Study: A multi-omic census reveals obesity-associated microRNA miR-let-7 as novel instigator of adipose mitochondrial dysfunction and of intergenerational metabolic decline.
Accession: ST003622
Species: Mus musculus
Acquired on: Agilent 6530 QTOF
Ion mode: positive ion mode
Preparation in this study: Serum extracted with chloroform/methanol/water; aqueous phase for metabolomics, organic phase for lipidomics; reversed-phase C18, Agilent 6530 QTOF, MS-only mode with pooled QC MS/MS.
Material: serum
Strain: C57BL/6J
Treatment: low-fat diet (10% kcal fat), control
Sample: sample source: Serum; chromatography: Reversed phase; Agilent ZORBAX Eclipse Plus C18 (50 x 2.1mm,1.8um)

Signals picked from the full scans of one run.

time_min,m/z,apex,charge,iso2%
3.79,461.160,7.7e3,1,-
3.79,247.058,5.5e3,-,-
3.80,483.143,6.7e3,1,-
3.80,178.053,4.5e3,-,-
3.80,363.142,6.9e4,1,-
3.80,385.124,2.6e4,1,-
3.81,253.066,1.6e4,-,-
3.81,407.107,4.9e3,-,-
3.82,520.276,5.3e4,2,-
3.83,377.122,4.3e3,-,-
3.84,232.155,7.1e4,1,-
3.85,248.097,5.6e3,-,-
3.85,279.134,4.4e3,1,-
3.87,368.095,8.6e3,1,-
3.89,254.137,4.5e3,-,-
3.89,232.155,3.0e5,1,2
3.91,100.076,8.3e4,-,-
3.93,521.222,9.1e3,2,-
3.93,407.168,6.7e4,1,4
3.93,429.150,3.5e4,1,-
3.93,451.133,7.6e3,1,-
3.93,101.079,5.5e3,-,-
3.94,140.068,5.0e3,-,-
3.95,346.147,1.1e4,1,-
3.95,618.309,1.2e4,1,9
3.95,275.111,8.4e3,1,-
3.96,187.088,1.6e4,-,-
3.96,367.150,1.4e4,1,-
3.96,301.126,5.4e3,-,-
3.97,304.174,4.3e3,-,-
3.98,261.132,4.1e5,1,2
3.98,239.150,3.3e5,1,2
3.98,256.176,1.5e5,1,2
3.98,277.105,2.3e4,1,10
4.00,245.100,6.0e3,-,-
4.01,107.049,4.4e3,-,-
4.01,275.111,2.1e5,1,-
4.01,253.129,6.1e4,1,2
4.01,270.155,5.8e4,1,-
4.01,297.093,1.2e4,-,-
4.01,549.213,8.7e3,-,-
4.02,291.084,2.2e4,1,11
4.02,309.095,6.3e3,-,-
4.02,457.218,1.2e4,-,-
4.02,243.054,1.1e4,-,-
4.02,495.159,9.4e3,1,-
4.02,667.192,5.2e3,1,13
4.03,205.098,1.6e6,1,1
4.03,188.071,5.8e5,1,1
4.03,451.195,5.0e4,1,4
4.03,409.187,3.6e4,1,4
4.03,146.060,2.6e4,1,-
4.03,159.092,2.2e4,-,-
4.03,132.081,1.6e4,-,-
4.03,144.080,1.4e4,1,-
4.03,227.080,1.2e4,1,-
4.03,143.072,1.1e4,-,-
4.03,130.065,9.8e3,1,-
4.03,489.150,9.2e3,-,-
4.03,142.065,5.6e3,-,-
4.03,170.061,5.5e3,1,-
4.04,473.176,6.9e4,1,4
4.04,898.920,1.2e5,2,-
4.04,925.879,5.6e3,2,-
4.05,599.617,1.3e5,3,-
4.05,909.910,9.6e3,2,-
4.05,289.090,6.8e3,-,-
4.07,465.176,4.5e3,1,-
4.07,565.933,7.2e3,3,-
4.08,261.144,8.1e4,1,2
4.08,390.173,4.7e3,1,-
4.10,849.344,1.2e4,2,-
4.10,889.321,8.9e3,2,-
4.10,900.315,5.3e3,2,-
4.10,367.150,9.0e3,-,-
4.11,517.202,3.3e4,1,5
4.11,495.221,4.4e4,1,5
4.11,539.185,4.4e3,1,-
4.12,300.203,2.6e5,1,2
4.12,305.158,2.3e5,1,2
4.12,283.176,1.2e5,1,2
4.12,321.131,1.9e4,1,9
4.12,476.749,4.9e3,2,-
4.12,318.169,7.6e3,3,-
4.16,319.137,1.7e5,1,4
4.16,314.182,1.2e5,1,3
4.16,297.155,3.8e4,1,-
4.16,335.110,1.5e4,1,11
4.16,341.119,1.5e4,1,-
4.16,289.126,8.7e3,1,-
4.16,407.161,4.6e3,-,-
4.17,559.293,5.2e3,-,-
4.17,559.493,4.9e3,-,-
4.18,231.121,8.6e3,-,-
4.18,209.139,7.1e3,-,-
4.19,539.246,3.8e4,1,5
4.19,561.228,3.7e4,1,6
4.19,295.129,2.7e4,1,-
4.19,556.273,1.7e4,1,6
4.19,158.081,1.0e4,1,-
4.19,583.211,4.3e3,1,-
4.22,210.113,1.2e4,1,-
4.22,232.095,1.0e4,-,-
4.22,344.229,2.3e5,1,3
4.22,349.184,1.0e5,1,3
4.22,327.202,3.9e4,1,-
4.22,365.158,1.1e4,1,17
4.22,901.895,1.0e4,2,-
4.22,192.069,4.7e3,-,-
4.22,114.087,4.4e3,-,-
4.23,318.197,1.5e4,-,-
4.23,712.832,8.6e3,2,-
4.23,246.171,1.4e4,1,-
4.24,820.870,3.0e5,2,-
4.24,831.859,2.5e4,2,-
4.24,547.583,1.3e4,3,-
4.24,565.554,5.1e3,3,-
4.25,476.272,1.0e4,1,-
4.25,605.254,2.3e4,1,7
4.25,583.272,1.5e4,1,7
4.25,600.299,1.4e4,1,6
4.25,811.273,4.7e3,2,-
4.26,771.295,4.0e4,2,-
4.26,838.230,7.0e3,2,-
4.26,782.282,6.8e3,2,-
4.26,729.368,5.2e3,2,-
4.26,358.208,9.8e4,1,4
4.26,363.163,8.7e4,1,4
4.26,341.180,1.3e4,1,-
4.26,823.256,4.9e3,2,-
4.26,830.245,4.5e3,2,-
4.27,379.138,9.2e3,-,-
4.27,160.097,1.5e4,1,-
4.28,246.170,2.5e4,1,-
4.28,770.344,1.4e4,2,-
4.28,328.197,6.0e3,-,-
4.28,333.151,5.3e3,1,-
4.28,577.765,1.1e4,2,-
4.28,317.121,7.2e3,-,-
4.29,130.159,1.8e4,1,-
4.29,276.127,1.2e4,1,-
4.30,217.098,2.0e4,-,-
4.31,649.281,1.5e4,1,6
4.31,388.255,1.2e5,1,4
4.31,393.210,3.8e4,1,5
4.31,644.325,1.3e4,1,9
4.31,627.299,1.2e4,1,9
4.31,371.228,1.2e4,-,-
4.31,409.184,5.7e3,-,-
4.33,270.192,1.3e4,-,-
4.33,275.147,1.0e4,-,-
4.33,253.165,7.0e3,-,-
4.33,141.959,6.6e3,-,-
4.34,334.141,1.1e4,1,-
4.35,402.234,7.6e4,1,4
4.35,407.189,3.9e4,1,5
4.35,260.090,2.4e4,-,-
4.35,429.171,9.7e3,1,-
4.35,497.190,8.3e3,1,-
4.35,423.163,6.2e3,-,-
4.35,385.207,5.8e3,-,-
4.36,220.097,1.5e4,1,-
4.36,347.158,6.9e3,2,-
4.36,688.351,6.4e3,1,-
4.36,693.307,5.5e3,1,-
4.36,336.167,5.3e3,2,-
4.36,671.325,5.2e3,1,-
4.37,372.223,6.9e3,1,-
4.38,166.086,1.0e4,1,-
4.38,432.281,6.3e4,-,-
4.38,437.236,1.8e4,1,-
4.38,330.014,8.2e3,-,-
4.38,226.143,5.4e3,-,-
4.39,308.033,1.7e4,-,-
4.39,160.097,1.5e4,1,-
4.39,361.146,6.3e3,1,-
4.39,361.150,6.1e3,1,-
4.39,356.191,4.7e3,-,-
4.40,160.131,1.6e4,-,-
4.41,122.059,4.3e4,1,-
4.41,369.172,6.7e3,-,-
4.41,366.694,5.1e3,2,-
4.42,802.903,9.2e3,2,-
4.42,446.260,3.7e4,1,6
4.42,451.215,1.6e4,1,-
4.42,127.112,6.8e3,-,-
4.42,343.137,4.5e3,-,-
4.43,275.101,6.9e3,-,-
4.44,314.217,6.8e3,1,-
4.44,149.024,6.4e3,-,-
4.44,476.306,3.1e4,1,7
4.44,481.263,9.6e3,1,-
4.44,416.249,5.6e3,-,-
4.45,388.706,5.5e3,2,-
4.46,497.135,6.8e3,1,10
4.46,210.170,4.3e3,-,-
4.47,215.126,5.2e4,1,-
4.47,193.144,1.9e4,1,-
4.48,400.218,4.4e3,-,-
4.49,490.286,2.0e4,1,5
